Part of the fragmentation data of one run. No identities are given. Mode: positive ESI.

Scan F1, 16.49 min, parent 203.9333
> 148.934;74%
> 148.982;27%
> 149.910;71%
> 149.934;26%
> 157.995;25%
> 160.905;32%
> 166.946;44%
> 167.914;34%
> 168.922;74%
> 184.962;96%
> 185.019;25%
> 185.927;100%
> 186.931;55%
> 201.943;41%

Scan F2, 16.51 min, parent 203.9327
> 123.081;5%
> 148.935;6%
> 150.958;5%
> 158.933;7%
> 164.945;5%
> 166.898;7%
> 167.915;19%
> 168.920;5%
> 177.908;8%
> 186.042;12%
> 186.938;16%
> 192.055;5%
> 201.938;9%
> 203.936;100%

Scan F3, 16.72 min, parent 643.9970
> 175.004;45%
> 191.951;38%
> 225.970;70%
> 291.973;40%
> 309.167;45%
> 364.810;43%
> 402.896;38%
> 439.932;42%
> 463.836;49%
> 540.839;55%
> 542.022;38%
> 602.010;100%

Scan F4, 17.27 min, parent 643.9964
> 310.875;34%
> 394.952;49%
> 468.844;42%
> 556.877;31%
> 577.680;30%
> 602.021;100%

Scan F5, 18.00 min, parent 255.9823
> 112.077;20%
> 171.030;17%
> 204.949;71%
> 205.944;15%
> 206.932;22%
> 210.119;15%
> 212.945;16%
> 222.954;65%
> 224.931;40%
> 224.958;19%
> 236.924;15%
> 240.963;100%
> 241.962;22%
> 242.941;66%

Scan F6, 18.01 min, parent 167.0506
> 105.069;6%
> 111.069;4%
> 115.005;9%
> 115.072;5%
> 117.940;5%
> 124.084;4%
> 131.039;6%
> 133.015;29%
> 134.011;5%
> 135.013;4%
> 139.120;4%
> 151.025;100%
> 152.023;5%
> 153.024;5%

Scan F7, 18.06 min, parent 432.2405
> 103.118;20%
> 129.100;17%
> 137.072;100%
> 138.073;15%
> 176.055;12%
> 182.131;97%
> 206.048;14%
> 221.165;40%
> 222.151;11%
> 249.159;26%
> 266.224;20%
> 347.168;13%
> 387.192;36%
> 388.182;14%

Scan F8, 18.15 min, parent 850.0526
> 211.089;5%
> 229.050;100%
> 230.057;19%
> 256.969;5%
> 304.076;5%
> 304.111;5%
> 576.818;5%
> 621.065;5%
> 623.046;5%
> 631.070;5%
> 644.003;35%
> 645.001;11%
> 807.992;6%
> 808.990;5%

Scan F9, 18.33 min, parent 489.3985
> 145.031;7%
> 149.066;5%
> 177.163;5%
> 220.921;6%
> 241.104;6%
> 251.053;5%
> 361.040;5%
> 369.297;6%
> 387.306;5%
> 413.205;5%
> 426.336;5%
> 444.350;100%
> 445.352;24%
> 446.334;10%

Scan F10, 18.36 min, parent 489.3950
> 123.108;8%
> 138.023;7%
> 147.006;5%
> 189.039;5%
> 214.935;5%
> 349.907;5%
> 393.787;5%
> 420.439;6%
> 426.334;14%
> 427.337;9%
> 444.348;100%
> 445.351;36%
> 446.343;7%
> 486.274;6%

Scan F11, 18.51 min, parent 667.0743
> 193.085;5%
> 218.053;5%
> 255.090;5%
> 407.206;5%
> 415.973;5%
> 423.113;5%
> 443.219;5%
> 475.992;6%
> 540.013;11%
> 622.023;100%
> 622.244;6%
> 623.026;12%
> 624.037;6%
> 626.254;6%

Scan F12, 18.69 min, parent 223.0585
> 126.118;25%
> 165.075;20%
> 167.058;18%
> 168.068;18%
> 169.033;22%
> 170.953;21%
> 190.970;17%
> 191.000;32%
> 207.030;100%
> 208.026;20%
> 208.994;22%
> 209.014;88%
> 211.008;19%

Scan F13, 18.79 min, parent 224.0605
> 97.079;43%
> 114.956;59%
> 132.082;62%
> 136.080;47%
> 150.095;47%
> 164.071;41%
> 182.050;50%
> 182.069;45%
> 188.962;58%
> 191.000;99%
> 203.102;50%
> 207.036;100%
> 208.033;52%
> 209.037;41%

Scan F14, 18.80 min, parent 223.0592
> 125.068;25%
> 135.929;30%
> 160.074;31%
> 164.984;25%
> 168.101;29%
> 171.010;37%
> 180.146;30%
> 191.003;48%
> 193.003;38%
> 193.985;26%
> 196.976;30%
> 202.966;27%
> 207.033;100%
> 209.009;42%

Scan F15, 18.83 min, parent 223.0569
> 117.069;17%
> 136.968;17%
> 165.019;16%
> 169.038;21%
> 177.990;16%
> 181.102;18%
> 191.000;28%
> 195.029;16%
> 205.071;16%
> 207.030;100%
> 208.035;28%
> 209.013;87%
> 221.145;16%

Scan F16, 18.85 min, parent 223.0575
> 95.050;31%
> 96.936;25%
> 109.069;24%
> 121.077;21%
> 135.043;20%
> 151.026;23%
> 165.021;32%
> 167.055;29%
> 169.035;41%
> 176.982;20%
> 180.101;33%
> 207.029;36%
> 209.014;100%
> 213.039;21%

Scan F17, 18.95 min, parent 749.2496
> 95.090;9%
> 128.059;8%
> 235.103;10%
> 337.253;7%
> 358.158;8%
> 363.315;7%
> 383.128;7%
> 390.128;7%
> 436.169;7%
> 497.274;7%
> 659.270;10%
> 660.270;9%
> 703.265;7%
> 749.259;100%

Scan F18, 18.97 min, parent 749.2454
> 123.041;65%
> 155.069;64%
> 181.125;58%
> 338.199;59%
> 413.123;55%
> 567.290;62%
> 586.274;60%
> 614.279;61%
> 655.332;57%
> 657.016;61%
> 657.267;83%
> 659.255;100%
> 703.255;98%
> 745.321;73%

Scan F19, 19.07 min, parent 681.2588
> 99.083;24%
> 123.039;26%
> 171.072;21%
> 269.137;24%
> 279.118;22%
> 319.155;22%
> 321.249;23%
> 497.179;21%
> 517.353;21%
> 589.270;28%
> 591.280;100%
> 592.276;31%
> 635.258;59%
> 663.461;22%

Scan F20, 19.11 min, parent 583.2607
> 123.043;79%
> 133.065;56%
> 139.071;49%
> 221.115;50%
> 225.156;52%
> 240.232;55%
> 267.119;100%
> 280.266;59%
> 308.288;69%
> 310.303;82%
> 325.260;52%
> 327.140;55%
> 335.290;56%
> 563.543;52%

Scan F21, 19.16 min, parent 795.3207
> 217.072;40%
> 223.096;43%
> 229.045;41%
> 237.111;43%
> 271.146;33%
> 287.150;41%
> 291.190;35%
> 376.216;34%
> 437.201;40%
> 588.985;47%
> 615.591;33%
> 705.344;100%
> 706.371;52%
> 750.356;40%

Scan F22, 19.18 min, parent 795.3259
> 115.073;33%
> 173.093;33%
> 195.105;32%
> 204.095;31%
> 211.207;33%
> 218.070;33%
> 265.046;32%
> 267.122;48%
> 287.160;77%
> 659.343;34%
> 705.350;100%
> 706.357;47%
> 707.357;34%
> 734.506;33%

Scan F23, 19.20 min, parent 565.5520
> 149.089;9%
> 154.061;8%
> 219.140;9%
> 233.085;14%
> 247.096;8%
> 281.297;25%
> 282.276;96%
> 283.120;8%
> 283.279;34%
> 291.189;9%
> 299.303;13%
> 309.324;20%
> 310.308;100%
> 311.312;37%

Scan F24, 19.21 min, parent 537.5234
> 231.138;6%
> 235.149;5%
> 254.248;6%
> 269.135;5%
> 281.293;19%
> 282.280;100%
> 283.022;9%
> 283.281;15%
> 285.036;9%
> 299.309;14%
> 300.312;5%
> 323.149;5%
> 409.228;6%
> 534.393;5%

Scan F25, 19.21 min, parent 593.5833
> 99.043;5%
> 147.080;5%
> 193.082;5%
> 197.114;5%
> 207.109;4%
> 217.038;4%
> 237.111;8%
> 257.189;5%
> 282.290;5%
> 309.329;19%
> 310.308;100%
> 311.312;38%
> 327.335;32%
> 339.204;5%

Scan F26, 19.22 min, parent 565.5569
> 123.084;7%
> 142.089;8%
> 197.079;7%
> 225.160;7%
> 281.298;7%
> 282.279;49%
> 283.272;8%
> 288.998;7%
> 299.306;12%
> 309.326;12%
> 310.310;100%
> 311.310;17%
> 327.339;13%
> 563.279;9%

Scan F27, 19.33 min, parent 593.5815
> 133.085;4%
> 166.087;3%
> 191.046;3%
> 191.190;4%
> 262.179;3%
> 277.216;5%
> 309.320;21%
> 310.308;100%
> 311.313;30%
> 319.214;5%
> 327.334;17%
> 328.346;5%
> 384.224;4%
> 384.955;3%

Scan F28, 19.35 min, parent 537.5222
> 137.056;4%
> 139.146;4%
> 174.980;4%
> 178.101;5%
> 219.109;5%
> 254.250;9%
> 281.295;12%
> 282.280;100%
> 283.284;28%
> 295.139;3%
> 299.307;8%
> 300.307;11%
> 310.310;4%
> 404.134;4%

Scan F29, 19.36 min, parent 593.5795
> 214.987;5%
> 243.120;3%
> 265.122;4%
> 301.161;4%
> 309.325;15%
> 310.312;100%
> 311.312;31%
> 312.318;4%
> 327.336;20%
> 337.238;3%
> 375.178;4%
> 499.252;4%
> 558.446;4%
> 591.380;4%

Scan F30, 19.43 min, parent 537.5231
> 156.959;3%
> 163.072;5%
> 254.247;6%
> 256.262;3%
> 267.035;3%
> 279.157;4%
> 281.295;12%
> 282.279;100%
> 283.034;3%
> 283.281;21%
> 299.304;14%
> 300.303;8%
> 301.041;4%
> 310.308;9%

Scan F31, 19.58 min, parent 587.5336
> 125.059;50%
> 138.057;57%
> 249.158;45%
> 253.140;38%
> 256.146;36%
> 284.116;39%
> 287.150;52%
> 315.266;43%
> 333.215;35%
> 341.143;37%
> 346.160;39%
> 367.153;37%
> 373.333;43%
> 558.007;100%

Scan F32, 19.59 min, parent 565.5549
> 105.066;5%
> 229.048;8%
> 231.054;5%
> 281.294;34%
> 282.277;100%
> 283.280;28%
> 284.289;6%
> 299.302;28%
> 300.305;10%
> 309.326;19%
> 310.310;78%
> 311.311;16%
> 327.340;7%
> 360.321;7%

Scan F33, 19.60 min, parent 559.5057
> 103.131;65%
> 109.065;78%
> 123.044;79%
> 149.141;79%
> 151.070;69%
> 176.132;100%
> 192.113;68%
> 209.076;69%
> 225.110;82%
> 231.062;73%
> 293.029;68%
> 410.304;73%
> 517.272;85%
> 542.428;77%

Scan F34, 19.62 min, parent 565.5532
> 123.043;7%
> 125.097;6%
> 229.051;7%
> 281.293;28%
> 282.278;100%
> 283.280;25%
> 299.304;17%
> 300.303;16%
> 309.325;32%
> 310.310;96%
> 311.312;38%
> 327.331;18%
> 328.334;11%
> 360.317;9%

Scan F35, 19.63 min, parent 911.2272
> 103.077;9%
> 120.011;7%
> 123.081;5%
> 224.067;5%
> 507.266;6%
> 554.007;100%
> 555.011;15%
> 556.024;8%
> 613.223;5%
> 686.090;6%
> 725.422;5%
> 909.422;5%
> 909.593;12%
> 911.238;29%

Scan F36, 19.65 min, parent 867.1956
> 147.101;13%
> 253.106;10%
> 359.033;7%
> 391.213;6%
> 499.259;6%
> 511.485;7%
> 554.005;100%
> 555.004;27%
> 585.351;6%
> 591.493;9%
> 598.048;8%
> 642.064;8%
> 686.092;8%
> 823.350;8%

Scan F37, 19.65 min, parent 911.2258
> 123.115;15%
> 147.103;20%
> 195.065;13%
> 237.114;12%
> 245.040;13%
> 249.190;11%
> 251.125;11%
> 275.118;12%
> 278.176;12%
> 311.142;15%
> 357.173;13%
> 554.013;100%
> 555.016;17%
> 909.621;21%

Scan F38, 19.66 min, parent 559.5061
> 163.111;62%
> 199.105;91%
> 222.147;100%
> 237.104;55%
> 250.078;62%
> 269.131;67%
> 281.129;75%
> 321.128;74%
> 327.188;75%
> 353.187;63%
> 411.245;61%
> 411.331;71%
> 418.315;60%
> 557.398;62%

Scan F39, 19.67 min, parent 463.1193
> 149.046;12%
> 167.056;22%
> 223.063;35%
> 225.042;66%
> 226.048;9%
> 227.040;12%
> 268.980;11%
> 285.009;13%
> 287.149;10%
> 299.059;100%
> 300.064;25%
> 301.058;9%
> 361.025;11%
> 420.180;11%

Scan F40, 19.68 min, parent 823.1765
> 135.117;8%
> 151.078;11%
> 225.118;8%
> 294.147;8%
> 331.138;8%
> 335.368;8%
> 554.006;100%
> 555.035;12%
> 692.934;8%
> 787.570;9%
> 820.622;8%
> 821.384;9%
> 821.511;8%
> 823.187;13%

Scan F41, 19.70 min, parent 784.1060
> 122.085;64%
> 123.047;60%
> 153.053;76%
> 164.016;66%
> 213.115;90%
> 229.103;100%
> 252.034;58%
> 265.138;56%
> 286.110;56%
> 295.143;69%
> 296.165;58%
> 319.080;53%
> 387.263;55%
> 510.395;60%

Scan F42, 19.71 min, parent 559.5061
> 121.100;81%
> 168.136;71%
> 223.026;59%
> 226.067;75%
> 234.026;52%
> 255.122;84%
> 257.045;48%
> 331.208;62%
> 387.183;49%
> 389.401;50%
> 393.224;55%
> 393.305;57%
> 517.279;100%
> 526.440;50%

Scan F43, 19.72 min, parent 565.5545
> 281.294;14%
> 282.239;4%
> 282.278;100%
> 283.280;14%
> 299.306;22%
> 300.307;6%
> 309.326;15%
> 310.310;90%
> 311.312;25%
> 327.335;14%
> 328.350;3%
> 565.557;3%

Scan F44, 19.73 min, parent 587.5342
> 117.093;77%
> 151.079;79%
> 155.069;88%
> 165.049;77%
> 171.990;86%
> 179.003;73%
> 191.064;95%
> 287.151;86%
> 304.069;76%
> 310.311;98%
> 335.255;77%
> 393.981;73%
> 553.442;100%
> 558.025;92%

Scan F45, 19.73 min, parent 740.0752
> 138.088;17%
> 141.061;15%
> 154.072;15%
> 170.088;15%
> 242.138;100%
> 254.031;15%
> 341.159;15%
> 419.236;14%
> 469.294;22%
> 471.284;19%
> 599.469;23%
> 626.310;14%
> 723.075;15%
> 738.321;15%

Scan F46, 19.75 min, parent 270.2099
> 95.089;8%
> 98.061;6%
> 124.076;4%
> 126.094;4%
> 140.105;17%
> 167.116;18%
> 168.102;40%
> 169.103;4%
> 179.120;6%
> 207.149;18%
> 224.124;6%
> 225.159;100%
> 226.162;16%
> 230.144;4%

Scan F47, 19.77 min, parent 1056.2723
> 239.093;54%
> 281.049;17%
> 295.107;20%
> 299.061;67%
> 300.064;32%
> 355.067;100%
> 356.072;27%
> 357.063;27%
> 359.032;33%
> 360.032;20%
> 415.032;22%
> 429.088;43%
> 430.082;27%
> 503.113;17%

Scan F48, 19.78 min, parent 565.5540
> 281.294;15%
> 282.279;100%
> 283.281;19%
> 299.305;19%
> 300.304;5%
> 309.325;10%
> 310.310;85%
> 311.311;15%
> 327.336;24%
> 328.341;5%
> 565.557;5%

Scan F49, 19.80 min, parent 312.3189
> 111.108;54%
> 186.179;100%
> 191.171;59%
> 192.098;51%
> 193.192;58%
> 196.068;54%
> 197.119;54%
> 228.141;72%
> 238.110;57%
> 254.129;47%
> 268.153;74%
> 269.294;55%
> 284.293;45%
> 310.339;59%

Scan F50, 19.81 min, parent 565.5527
> 281.295;21%
> 282.279;100%
> 283.283;22%
> 284.283;3%
> 299.303;19%
> 300.308;5%
> 309.326;16%
> 310.310;89%
> 311.312;24%
> 327.339;22%

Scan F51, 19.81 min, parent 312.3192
> 133.103;6%
> 150.108;5%
> 152.090;7%
> 153.131;5%
> 159.082;6%
> 183.176;6%
> 184.083;7%
> 226.122;8%
> 266.136;9%
> 267.172;5%
> 268.273;6%
> 268.300;8%
> 273.076;5%
> 312.322;100%

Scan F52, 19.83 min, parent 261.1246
> 107.087;100%
> 109.066;48%
> 122.079;69%
> 124.089;75%
> 135.118;55%
> 137.091;66%
> 150.112;80%
> 154.068;51%
> 161.109;47%
> 165.094;63%
> 206.116;49%

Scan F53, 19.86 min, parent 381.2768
> 168.100;17%
> 178.088;15%
> 180.103;16%
> 206.115;20%
> 209.074;16%
> 225.157;33%
> 234.113;24%
> 235.117;17%
> 279.168;28%
> 291.171;55%
> 336.227;100%
> 337.232;15%
> 343.215;23%
> 379.223;18%

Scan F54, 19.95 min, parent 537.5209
> 281.295;10%
> 282.279;100%
> 283.283;18%
> 299.302;18%
> 300.307;3%
> 310.307;4%
> 315.196;4%

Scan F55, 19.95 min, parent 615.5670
> 131.035;40%
> 222.117;39%
> 223.086;92%
> 256.965;41%
> 263.114;47%
> 265.058;38%
> 276.184;41%
> 311.308;39%
> 421.237;39%
> 486.974;39%
> 492.174;42%
> 559.508;75%
> 560.536;49%
> 613.553;100%

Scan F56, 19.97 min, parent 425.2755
> 109.102;100%
> 123.044;73%
> 127.075;58%
> 171.001;52%
> 175.031;94%
> 179.140;52%
> 251.127;74%
> 293.127;56%
> 298.162;100%
> 299.171;74%
> 364.235;64%
> 367.160;58%
> 381.286;63%
> 382.241;94%

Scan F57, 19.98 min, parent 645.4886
> 169.200;5%
> 176.985;5%
> 227.032;5%
> 252.042;6%
> 350.966;5%
> 395.262;7%
> 422.238;6%
> 513.262;10%
> 587.549;100%
> 588.554;43%
> 589.553;9%
> 594.344;9%
> 643.518;7%
> 643.586;6%

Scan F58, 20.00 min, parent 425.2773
> 120.988;34%
> 122.071;33%
> 164.997;34%
> 167.104;34%
> 179.101;31%
> 191.065;31%
> 222.953;39%
> 236.116;32%
> 252.172;35%
> 280.153;33%
> 289.868;36%
> 298.165;100%
> 325.124;33%
> 382.228;51%

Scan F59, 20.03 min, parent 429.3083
> 96.088;19%
> 164.080;20%
> 182.127;19%
> 185.124;22%
> 226.962;25%
> 237.216;17%
> 248.071;23%
> 298.049;18%
> 298.166;54%
> 299.174;24%
> 303.146;20%
> 382.237;58%
> 383.237;44%
> 427.309;100%

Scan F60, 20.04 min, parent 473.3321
> 109.027;21%
> 203.030;17%
> 224.132;17%
> 239.025;32%
> 269.002;18%
> 354.260;20%
> 413.226;18%
> 417.357;18%
> 418.257;19%
> 432.191;21%
> 437.265;24%
> 470.252;20%
> 471.333;100%
> 471.427;20%

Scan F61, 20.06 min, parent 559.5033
> 123.039;51%
> 132.985;31%
> 158.954;30%
> 172.040;31%
> 193.151;32%
> 218.918;66%
> 226.949;100%
> 236.101;38%
> 251.026;56%
> 253.017;36%
> 292.200;34%
> 357.019;30%
> 385.275;33%
> 403.315;32%

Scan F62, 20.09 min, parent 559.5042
> 158.964;73%
> 216.921;33%
> 223.091;34%
> 226.951;100%
> 238.911;34%
> 268.997;33%
> 279.234;28%
> 290.268;25%
> 295.030;33%
> 299.067;33%
> 337.112;29%
> 377.238;28%
> 517.375;29%
> 557.519;29%

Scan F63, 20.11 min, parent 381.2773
> 176.064;15%
> 178.084;17%
> 180.098;16%
> 209.079;11%
> 225.157;11%
> 234.113;44%
> 236.132;15%
> 263.130;14%
> 279.170;36%
> 289.161;11%
> 291.121;10%
> 291.172;45%
> 336.228;100%
> 379.286;19%

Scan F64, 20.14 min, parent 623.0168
> 158.963;24%
> 216.923;33%
> 226.949;38%
> 289.943;11%
> 329.951;10%
> 413.978;23%
> 415.968;14%
> 455.987;28%
> 475.988;8%
> 477.985;30%
> 540.006;100%
> 541.002;13%
> 558.015;27%
> 620.445;14%

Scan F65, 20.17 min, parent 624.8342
> 158.964;6%
> 216.922;16%
> 226.950;23%
> 475.995;3%
> 477.987;5%
> 540.003;13%
> 558.015;4%
> 622.027;100%
> 623.033;20%

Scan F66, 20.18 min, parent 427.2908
> 127.082;38%
> 131.009;46%
> 158.961;100%
> 164.995;82%
> 167.105;48%
> 181.090;48%
> 226.950;94%
> 237.116;39%
> 239.027;38%
> 266.131;38%
> 281.164;38%
> 298.159;77%
> 311.295;57%
> 383.233;53%

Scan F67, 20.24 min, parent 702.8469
> 158.963;28%
> 226.951;100%
> 227.953;5%
> 294.938;3%
> 362.922;13%
> 430.907;6%

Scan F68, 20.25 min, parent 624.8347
> 158.963;16%
> 216.923;16%
> 218.918;7%
> 226.950;32%
> 362.923;3%
> 477.988;7%
> 540.005;14%
> 558.018;4%
> 622.028;100%
> 623.032;21%

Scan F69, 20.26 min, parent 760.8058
> 158.963;19%
> 159.968;5%
> 216.094;4%
> 216.921;44%
> 218.918;10%
> 226.950;100%
> 227.958;7%
> 294.939;10%
> 352.895;39%
> 354.893;6%
> 362.924;15%
> 420.890;17%
> 422.881;4%
> 430.908;11%

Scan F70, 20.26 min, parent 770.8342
> 158.963;18%
> 226.950;100%
> 227.957;3%
> 294.937;4%
> 362.928;24%
> 430.906;9%
> 431.917;3%

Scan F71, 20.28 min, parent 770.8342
> 158.964;21%
> 226.951;100%
> 227.957;6%
> 232.906;3%
> 294.944;9%
> 362.924;37%
> 430.914;14%
> 498.904;6%

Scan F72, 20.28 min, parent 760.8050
> 158.963;15%
> 216.922;39%
> 218.917;8%
> 226.951;100%
> 227.957;5%
> 265.118;4%
> 284.908;6%
> 352.896;18%
> 354.896;6%
> 362.927;15%
> 410.845;4%
> 420.883;13%
> 430.917;9%
> 757.059;4%

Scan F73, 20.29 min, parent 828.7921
> 197.070;7%
> 216.922;47%
> 218.916;19%
> 226.953;100%
> 227.948;10%
> 251.034;7%
> 284.910;11%
> 294.940;15%
> 352.891;44%
> 354.897;12%
> 362.931;17%
> 420.885;36%
> 430.912;17%
> 587.551;11%

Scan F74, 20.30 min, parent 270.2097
> 126.089;12%
> 140.106;13%
> 167.116;13%
> 168.100;52%
> 179.114;8%
> 187.124;4%
> 207.148;23%
> 209.156;4%
> 212.114;4%
> 224.131;7%
> 225.160;100%
> 226.158;16%
> 227.143;9%
> 230.147;7%

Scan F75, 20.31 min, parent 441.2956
> 175.038;12%
> 181.121;40%
> 215.049;10%
> 226.144;13%
> 227.126;13%
> 233.113;11%
> 284.182;11%
> 298.162;18%
> 312.179;100%
> 313.181;17%
> 339.226;14%
> 378.236;12%
> 396.257;49%
> 423.288;11%

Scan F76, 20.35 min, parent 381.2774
> 112.078;12%
> 126.091;19%
> 178.086;11%
> 180.101;17%
> 206.119;17%
> 225.160;13%
> 234.112;44%
> 235.115;11%
> 236.128;15%
> 263.137;12%
> 279.169;34%
> 291.169;99%
> 336.227;100%
> 337.234;15%

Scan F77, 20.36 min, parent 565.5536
> 158.962;6%
> 226.950;15%
> 281.292;20%
> 282.278;100%
> 283.282;15%
> 299.304;21%
> 300.307;5%
> 309.325;10%
> 310.310;91%
> 311.313;25%
> 312.317;3%
> 327.336;17%
> 328.348;5%

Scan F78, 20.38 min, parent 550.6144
> 140.068;76%
> 164.998;34%
> 168.993;49%
> 226.952;100%
> 231.055;31%
> 263.122;30%
> 282.273;57%
> 295.316;36%
> 296.290;72%
> 298.338;45%
> 299.307;37%
> 345.250;46%
> 505.257;32%
> 506.229;51%

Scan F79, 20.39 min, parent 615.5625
> 158.967;25%
> 181.085;22%
> 193.087;27%
> 206.904;22%
> 214.989;26%
> 216.925;100%
> 217.009;27%
> 218.920;36%
> 226.952;92%
> 559.522;31%
> 612.377;28%
> 613.342;40%
> 613.411;23%
> 613.576;27%

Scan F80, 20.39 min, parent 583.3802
> 106.090;49%
> 120.988;36%
> 143.045;37%
> 175.039;60%
> 188.102;41%
> 226.912;40%
> 237.119;49%
> 251.031;100%
> 299.306;44%
> 310.312;41%
> 311.012;36%
> 317.057;45%
> 537.532;72%
> 581.355;42%

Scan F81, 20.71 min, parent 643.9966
> 356.878;58%
> 373.022;80%
> 472.816;67%
> 487.820;83%
> 502.785;100%
> 528.761;64%
> 551.799;87%
> 552.709;56%
> 552.828;56%
> 558.655;94%
> 572.922;71%
> 601.975;94%
> 606.871;74%
> 622.021;61%

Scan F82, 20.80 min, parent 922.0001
> 124.919;6%
> 297.238;6%
> 430.932;7%
> 622.028;13%
> 641.480;7%
> 644.006;7%
> 670.428;7%
> 675.173;6%
> 763.827;7%
> 767.173;6%
> 795.554;6%
> 808.578;7%
> 898.916;8%
> 922.013;100%

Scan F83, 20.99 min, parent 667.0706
> 413.972;4%
> 415.970;5%
> 425.158;3%
> 452.412;4%
> 455.088;5%
> 500.282;4%
> 540.009;17%
> 541.009;4%
> 558.006;5%
> 622.028;100%
> 623.035;21%

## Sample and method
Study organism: Colostethus panamansis
MS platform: maXis
Setting: dorsal skin
Extract: ethyl acetate
Medium: R2A broth
Dataset: 3D molecular cartography of the Panamanian rocket frog Colostethus panamansis (Dendrobatidae)
Tags: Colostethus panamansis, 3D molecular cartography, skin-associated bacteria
